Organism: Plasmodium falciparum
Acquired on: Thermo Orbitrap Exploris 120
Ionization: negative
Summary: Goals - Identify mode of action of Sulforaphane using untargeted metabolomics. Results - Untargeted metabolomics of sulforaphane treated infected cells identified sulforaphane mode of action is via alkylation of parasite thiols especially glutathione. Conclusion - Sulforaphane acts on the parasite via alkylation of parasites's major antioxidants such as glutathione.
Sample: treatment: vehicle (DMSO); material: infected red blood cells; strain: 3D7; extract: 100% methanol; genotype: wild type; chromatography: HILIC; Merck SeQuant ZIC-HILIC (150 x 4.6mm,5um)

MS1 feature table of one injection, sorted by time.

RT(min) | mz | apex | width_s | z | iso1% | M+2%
18.13 | 127.897 | 2.6e5 | 25 | - | - | -
18.13 | 291.210 | 2.5e5 | 12 | - | - | -
18.13 | 243.197 | 1.8e5 | 13 | - | - | -
18.13 | 263.169 | 1.7e5 | 7 | - | - | -
18.13 | 298.247 | 1.3e5 | 17 | - | - | -
18.13 | 519.375 | 1.2e5 | 16 | - | - | -
18.14 | 271.228 | 5.2e5 | 17 | - | - | -
18.14 | 269.212 | 4.7e5 | 16 | - | - | -
18.14 | 311.169 | 4.7e5 | 16 | - | - | -
18.14 | 230.155 | 4.2e5 | 16 | - | - | -
18.14 | 291.164 | 2.3e5 | 9 | - | - | -
18.14 | 373.275 | 2.1e5 | 20 | - | - | -
18.14 | 299.202 | 2.1e5 | 15 | - | - | -
18.14 | 341.281 | 1.6e5 | 11 | - | - | -
18.14 | 997.736 | 1.4e5 | 11 | - | - | -
18.14 | 79.958 | 1.3e5 | 14 | - | - | -
18.14 | 545.400 | 1.3e5 | 20 | - | - | -
18.14 | 747.539 | 1.2e5 | 18 | - | - | -
18.16 | 229.208 | 4.5e5 | 13 | - | - | -
18.16 | 200.174 | 4.3e5 | 14 | - | - | -
18.16 | 367.224 | 4.2e5 | 24 | - | - | -
18.16 | 196.984 | 3.1e5 | 16 | - | - | -
18.16 | 532.387 | 2.9e5 | 18 | - | - | -
18.16 | 213.161 | 2.6e5 | 26 | - | - | -
18.16 | 277.193 | 2.6e5 | 9 | - | - | -
18.16 | 985.726 | 2.5e5 | 17 | - | - | -
18.16 | 218.828 | 2.4e5 | 28 | - | - | -
18.16 | 904.669 | 2.4e5 | 17 | - | - | -
18.16 | 137.941 | 2.2e5 | 10 | - | - | -
18.16 | 226.158 | 2.1e5 | 22 | - | - | -
18.16 | 279.188 | 2.0e5 | 11 | - | - | -
18.16 | 499.204 | 1.4e5 | 22 | - | - | -
18.16 | 511.350 | 1.3e5 | 5 | - | - | -
18.16 | 760.514 | 1.2e5 | 19 | - | - | -
18.16 | 467.324 | 1.1e5 | 25 | - | - | -
18.16 | 168.050 | 9.3e4 | 26 | - | - | -
18.17 | 277.174 | 5.9e5 | 13 | - | - | -
18.17 | 125.900 | 5.3e5 | 37 | - | - | -
18.17 | 280.183 | 5.1e5 | 11 | - | - | -
18.17 | 213.186 | 4.7e5 | 14 | - | - | -
18.17 | 691.458 | 4.2e5 | 14 | - | - | -
18.17 | 390.273 | 3.3e5 | 15 | - | - | -
18.17 | 227.195 | 2.9e5 | 8 | - | - | -
18.17 | 291.191 | 2.8e5 | 13 | - | - | -
18.17 | 307.195 | 2.7e5 | 14 | - | - | -
18.17 | 482.329 | 2.4e5 | 11 | - | - | -
18.17 | 397.227 | 2.3e5 | 15 | - | - | -
18.17 | 321.210 | 2.3e5 | 16 | - | - | -
18.17 | 632.173 | 2.1e5 | 18 | - | - | -
18.17 | 289.184 | 1.8e5 | 13 | - | - | -
18.17 | 481.332 | 1.8e5 | 16 | - | - | -
18.17 | 584.399 | 1.7e5 | 12 | - | - | -
18.17 | 295.228 | 1.7e5 | 15 | - | - | -
18.17 | 81.281 | 1.5e5 | 7 | - | - | -
18.17 | 354.204 | 1.5e5 | 16 | - | - | -
18.17 | 571.387 | 1.4e5 | 5 | - | - | -
18.17 | 85.029 | 1.2e5 | 16 | - | - | -
18.17 | 619.394 | 1.2e5 | 21 | - | - | -
18.19 | 309.174 | 7.4e5 | 17 | 1 | 20 | -
18.19 | 512.345 | 5.9e5 | 18 | - | - | -
18.19 | 716.524 | 5.8e5 | 42 | - | - | -
18.19 | 738.513 | 4.9e5 | 18 | - | - | -
18.19 | 233.155 | 2.5e5 | 31 | - | - | -
18.19 | 297.153 | 2.4e5 | 15 | - | - | -
18.19 | 185.106 | 1.2e5 | 7 | - | - | -
18.19 | 280.236 | 1.2e5 | 15 | - | - | -
18.19 | 207.150 | 1.2e5 | 12 | - | - | -
18.19 | 714.508 | 1.1e5 | 16 | - | - | -
18.20 | 569.391 | 4.2e5 | 11 | - | - | -
18.20 | 79.957 | 4.1e5 | 14 | - | - | -
18.20 | 291.189 | 3.5e5 | 16 | - | - | -
18.20 | 625.418 | 2.9e5 | 10 | - | - | -
18.20 | 255.224 | 2.7e5 | 16 | - | - | -
18.20 | 966.669 | 2.7e5 | 10 | - | - | -
18.20 | 319.195 | 2.4e5 | 7 | - | - | -
18.20 | 325.184 | 2.2e5 | 11 | - | - | -
18.20 | 248.973 | 2.0e5 | 9 | - | - | -
18.20 | 329.288 | 1.9e5 | 35 | - | - | -
18.20 | 441.253 | 1.7e5 | 8 | - | - | -
18.22 | 518.372 | 7.3e5 | 15 | - | - | -
18.22 | 353.200 | 7.1e5 | 15 | - | - | -
18.22 | 250.145 | 7.0e5 | 15 | 1 | 20 | -
18.22 | 241.217 | 6.8e5 | 16 | 1 | 20 | -
18.22 | 75.390 | 6.7e5 | 21 | - | - | -
18.22 | 82.727 | 5.8e5 | 21 | - | - | -
18.22 | 680.506 | 5.4e5 | 18 | - | - | -
18.22 | 903.666 | 5.2e5 | 12 | - | - | -
18.22 | 746.537 | 5.0e5 | 16 | - | - | -
18.22 | 381.203 | 4.8e5 | 22 | - | - | -
18.22 | 761.511 | 4.1e5 | 26 | - | - | -
18.22 | 494.335 | 2.9e5 | 15 | - | - | -
18.22 | 219.175 | 2.7e5 | 14 | - | - | -
18.22 | 555.376 | 2.6e5 | 9 | 1 | 33 | -
18.22 | 763.505 | 2.3e5 | 29 | - | - | -
18.22 | 264.132 | 2.2e5 | 6 | - | - | -
18.22 | 388.286 | 2.2e5 | 23 | - | - | -
18.22 | 720.503 | 2.1e5 | 12 | - | - | -
18.22 | 705.473 | 2.0e5 | 19 | - | - | -
18.22 | 106.189 | 1.8e5 | 13 | - | - | -
18.22 | 719.491 | 1.7e5 | 23 | - | - | -
18.22 | 505.348 | 1.7e5 | 14 | - | - | -
18.22 | 275.169 | 1.3e5 | 15 | - | - | -
18.22 | 107.746 | 1.2e5 | 16 | - | - | -
18.23 | 263.129 | 6.9e5 | 15 | - | - | -
18.23 | 297.243 | 5.9e5 | 16 | - | - | -
18.23 | 253.217 | 3.6e5 | 16 | - | - | -
18.23 | 496.307 | 3.3e5 | 11 | 1 | 34 | -
18.23 | 583.407 | 2.9e5 | 7 | - | - | -
18.23 | 393.292 | 2.2e5 | 11 | - | - | -
18.23 | 367.216 | 1.8e5 | 17 | - | - | -
18.25 | 339.185 | 4.8e5 | 16 | - | - | -
18.25 | 125.899 | 4.2e5 | 11 | - | - | -
18.25 | 269.249 | 4.2e5 | 27 | - | - | -
18.25 | 299.259 | 3.5e5 | 16 | - | - | -
18.25 | 451.831 | 2.1e5 | 16 | - | - | -
18.25 | 805.537 | 2.1e5 | 24 | - | - | -
18.25 | 257.034 | 2.0e5 | 17 | - | - | -
18.25 | 761.481 | 8.8e4 | 13 | - | - | -
18.26 | 451.308 | 4.3e5 | 18 | - | - | -
18.26 | 274.181 | 1.5e5 | 7 | - | - | -
18.26 | 750.545 | 1.3e5 | 22 | - | - | -
18.26 | 215.838 | 1.2e5 | 24 | - | - | -
18.26 | 749.489 | 8.8e4 | 5 | - | - | -
18.28 | 772.571 | 5.6e5 | 26 | 1 | 30 | -
18.28 | 221.800 | 5.0e5 | 28 | - | - | -
18.28 | 82.279 | 4.3e5 | 22 | - | - | -
18.28 | 135.945 | 4.2e5 | 15 | - | - | -
18.28 | 298.796 | 1.7e5 | 11 | - | - | -
18.28 | 845.562 | 1.6e5 | 4 | - | - | -
18.28 | 255.243 | 1.2e5 | 11 | - | - | -
18.28 | 401.256 | 1.2e5 | 5 | - | - | -
18.28 | 82.839 | 9.5e4 | 5 | - | - | -
18.28 | 295.803 | 8.7e4 | 14 | - | - | -
18.28 | 204.866 | 8.6e4 | 10 | - | - | -
18.29 | 84.173 | 4.8e5 | 24 | - | - | -
18.29 | 717.527 | 2.6e5 | 30 | - | - | -
18.29 | 794.556 | 2.4e5 | 51 | - | - | -
18.29 | 204.872 | 2.0e5 | 20 | - | - | -
18.29 | 84.285 | 1.7e5 | 24 | - | - | -
18.29 | 420.226 | 1.6e5 | 5 | - | - | -
18.29 | 207.150 | 1.2e5 | 5 | - | - | -
18.29 | 715.471 | 1.0e5 | 15 | - | - | -
18.29 | 307.143 | 8.9e4 | 5 | - | - | -
18.31 | 223.798 | 5.3e5 | 26 | - | - | -
18.31 | 742.540 | 2.5e5 | 36 | - | - | -
18.31 | 889.589 | 1.7e5 | 10 | - | - | -
18.31 | 391.297 | 1.2e5 | 10 | - | - | -
18.31 | 368.227 | 1.2e5 | 6 | - | - | -
18.31 | 767.543 | 8.4e4 | 10 | - | - | -
18.32 | 225.796 | 3.4e5 | 29 | - | - | -
18.32 | 261.138 | 2.4e5 | 23 | - | - | -
18.32 | 235.170 | 9.5e4 | 5 | - | - | -
18.34 | 618.391 | 3.6e5 | 10 | 1 | 36 | -
18.34 | 219.864 | 2.5e5 | 18 | - | - | -
18.34 | 165.041 | 2.2e5 | 74 | - | - | -
18.34 | 225.154 | 1.7e5 | 5 | - | - | -
18.34 | 699.479 | 1.1e5 | 7 | - | - | -
18.34 | 550.310 | 1.1e5 | 5 | - | - | -
18.34 | 662.417 | 8.7e4 | 5 | - | - | -
18.34 | 93.020 | 8.1e4 | 11 | - | - | -
18.35 | 383.732 | 6.6e5 | 14 | - | - | -
18.35 | 745.513 | 6.5e5 | 5 | 1 | 41 | 16
18.35 | 591.343 | 3.4e5 | 18 | 1 | 32 | -
18.35 | 822.578 | 2.3e5 | 46 | - | - | -
18.35 | 587.201 | 1.4e5 | 18 | - | - | -
18.35 | 387.729 | 1.2e5 | 14 | - | - | -
18.35 | 403.662 | 1.1e5 | 15 | - | - | -
18.35 | 485.627 | 9.4e4 | 11 | - | - | -
18.35 | 121.041 | 9.2e4 | 53 | - | - | -
18.35 | 203.074 | 8.7e4 | 9 | - | - | -
18.35 | 623.333 | 7.5e4 | 5 | - | - | -
18.35 | 224.878 | 6.8e4 | 5 | - | - | -
18.37 | 105.936 | 6.9e5 | 12 | - | - | -
18.37 | 287.798 | 5.7e5 | 17 | - | - | -
18.37 | 846.587 | 4.4e5 | 44 | - | - | -
18.37 | 385.731 | 3.8e5 | 12 | - | - | -
18.37 | 376.730 | 3.7e5 | 12 | - | - | -
18.37 | 381.734 | 3.2e5 | 15 | - | - | -
18.37 | 394.696 | 2.7e5 | 17 | - | - | -
18.37 | 372.734 | 2.7e5 | 13 | - | - | -
18.37 | 312.731 | 2.7e5 | 24 | - | - | -
18.37 | 818.556 | 2.5e5 | 21 | 1 | 34 | -
18.37 | 221.862 | 2.1e5 | 16 | - | - | -
18.37 | 535.290 | 2.0e5 | 24 | 1 | 36 | -
18.37 | 390.700 | 1.6e5 | 14 | - | - | -
18.37 | 472.665 | 1.5e5 | 11 | - | - | -
18.37 | 474.663 | 1.3e5 | 11 | - | - | -
18.37 | 585.204 | 1.3e5 | 15 | - | - | -
18.37 | 316.727 | 1.3e5 | 16 | - | - | -
18.37 | 276.799 | 1.2e5 | 14 | - | - | -
18.37 | 481.631 | 1.1e5 | 15 | - | - | -
18.37 | 225.168 | 9.5e4 | 29 | - | - | -
18.37 | 492.594 | 8.8e4 | 6 | - | - | -
18.37 | 405.659 | 7.7e4 | 11 | - | - | -
18.37 | 470.667 | 6.9e4 | 9 | - | - | -
18.38 | 378.728 | 1.2e5 | 14 | - | - | -
18.38 | 308.057 | 7.5e4 | 12 | - | - | -
18.38 | 565.559 | 6.6e4 | 7 | - | - | -
18.38 | 701.513 | 6.4e4 | 32 | - | - | -
18.38 | 103.040 | 6.4e4 | 16 | - | - | -
